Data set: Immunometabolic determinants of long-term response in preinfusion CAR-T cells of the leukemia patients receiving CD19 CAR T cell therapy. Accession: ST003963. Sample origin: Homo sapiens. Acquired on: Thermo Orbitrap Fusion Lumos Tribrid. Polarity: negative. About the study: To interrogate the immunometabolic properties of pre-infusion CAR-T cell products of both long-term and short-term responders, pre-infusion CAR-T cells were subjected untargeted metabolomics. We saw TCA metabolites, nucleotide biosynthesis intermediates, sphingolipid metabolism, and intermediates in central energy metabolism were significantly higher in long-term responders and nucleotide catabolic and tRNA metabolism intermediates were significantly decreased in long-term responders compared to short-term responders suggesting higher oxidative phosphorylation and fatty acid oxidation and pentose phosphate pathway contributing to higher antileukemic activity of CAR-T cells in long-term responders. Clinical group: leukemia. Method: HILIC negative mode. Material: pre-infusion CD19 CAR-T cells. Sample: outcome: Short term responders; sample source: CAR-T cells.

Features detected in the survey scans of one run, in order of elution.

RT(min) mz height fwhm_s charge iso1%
6.74 352.9383 3.3e4 8 - -
6.74 328.9591 2.8e4 9 - -
6.74 330.9560 2.7e4 11 - -
6.75 217.0030 2.3e5 15 1 7
6.75 116.0255 2.2e5 49 - -
6.75 91.0302 1.2e5 4 - -
6.75 201.0259 5.0e4 13 - -
6.75 115.0037 4.7e4 17 - -
6.75 92.9281 3.9e4 12 - -
6.75 94.9251 2.7e4 10 - -
6.76 87.0088 3.0e5 12 - -
6.76 235.9537 2.2e5 14 - -
6.76 210.9314 1.7e5 14 - -
6.76 292.9459 1.1e5 16 - -
6.76 103.0401 1.0e5 35 - -
6.76 119.9471 7.5e4 16 - -
6.77 72.9931 2.2e5 18 - -
6.78 374.9201 4.2e4 14 - -
6.78 116.0354 2.3e5 5 1 7
6.79 313.9311 1.3e5 13 - -
6.79 120.0605 9.9e4 32 - -
6.79 114.9364 5.1e4 11 - -
6.79 123.0220 3.2e4 22 - -
6.80 98.0248 2.0e5 19 - -
6.80 100.0041 1.9e5 26 - -
6.80 135.0506 5.6e4 24 - -
6.80 173.0042 5.4e4 15 - -
6.80 299.0063 3.1e4 12 - -
6.80 237.9503 2.8e4 13 - -
6.81 403.0002 5.8e4 9 - -
6.81 113.9890 4.7e4 17 - -
6.81 136.9912 3.9e4 18 - -
6.81 89.0269 2.9e4 15 - -
6.81 125.0245 2.7e4 159 - -
6.82 111.0201 2.9e5 16 - -
6.82 116.0354 2.4e5 8 1 7
6.82 165.0194 1.4e5 9 - -
6.82 158.9392 1.2e5 18 - -
6.82 285.9999 1.1e5 11 - -
6.82 96.9763 9.7e4 15 - -
6.82 156.9443 3.0e4 16 - -
6.83 124.1253 1.1e5 7 - -
6.83 320.9972 7.7e4 15 - -
6.83 214.9684 4.2e4 15 - -
6.83 209.0995 4.0e4 9 - -
6.83 181.0144 3.4e4 5 - -
6.83 268.9014 2.8e4 13 - -
6.84 187.0977 2.4e5 3 - -
6.84 173.9575 1.6e5 16 1 17
6.84 174.9547 1.3e5 16 - -
6.84 353.1027 9.0e4 4 - -
6.84 298.0838 7.0e4 5 - -
6.84 290.9689 6.1e4 7 - -
6.84 293.0812 4.2e4 3 - -
6.84 231.0876 3.3e4 6 - -
6.84 456.9233 3.1e4 8 - -
6.84 231.1237 2.6e4 2 - -
6.84 386.1052 2.6e4 7 - -
6.85 115.0401 2.4e5 10 - -
6.85 145.0507 2.3e5 6 - -
6.85 94.9806 1.9e5 22 - -
6.85 102.0197 1.8e5 22 - -
6.85 232.9791 1.7e5 12 - -
6.85 159.0664 1.5e5 5 - -
6.85 91.0302 1.2e5 4 - -
6.85 127.0765 1.1e5 3 - -
6.85 222.0990 9.1e4 9 - -
6.85 370.1312 8.2e4 5 - -
6.85 201.0773 5.9e4 4 - -
6.85 202.0496 5.3e4 10 - -
6.85 263.9399 5.1e4 6 - -
6.85 175.0613 5.0e4 4 - -
6.85 163.0612 4.1e4 5 - -
6.85 432.9539 3.8e4 5 - -
6.85 182.0806 3.4e4 10 - -
6.85 341.9661 3.2e4 10 - -
6.85 263.9498 3.1e4 10 - -
6.85 201.1137 3.0e4 19 - -
6.85 359.0512 3.0e4 3 - -
6.85 229.1083 2.7e4 3 - -
6.86 123.1158 1.8e5 5 - -
6.86 116.0718 1.3e5 6 - -
6.86 202.0556 5.1e4 7 - -
6.86 155.9471 4.6e4 15 - -
6.86 220.1098 4.2e4 4 - -
6.86 125.1191 4.0e4 4 - -
6.86 187.0613 3.4e4 6 - -
6.86 271.2332 3.1e4 5 - -
6.86 163.0402 2.8e4 13 - -
6.86 178.9730 2.6e4 13 - -
6.87 244.0675 2.6e5 6 1 6
6.87 87.0452 1.6e5 4 - -
6.87 180.0667 1.2e5 5 - -
6.87 262.0697 4.3e4 5 - -
6.87 295.0647 2.7e4 6 - -
6.87 173.0820 1.7e5 4 - -
6.87 350.0834 5.3e4 10 - -
6.87 360.0427 4.1e4 7 - -
6.87 78.9591 3.4e4 16 - -
6.88 268.0803 2.4e5 13 1 12
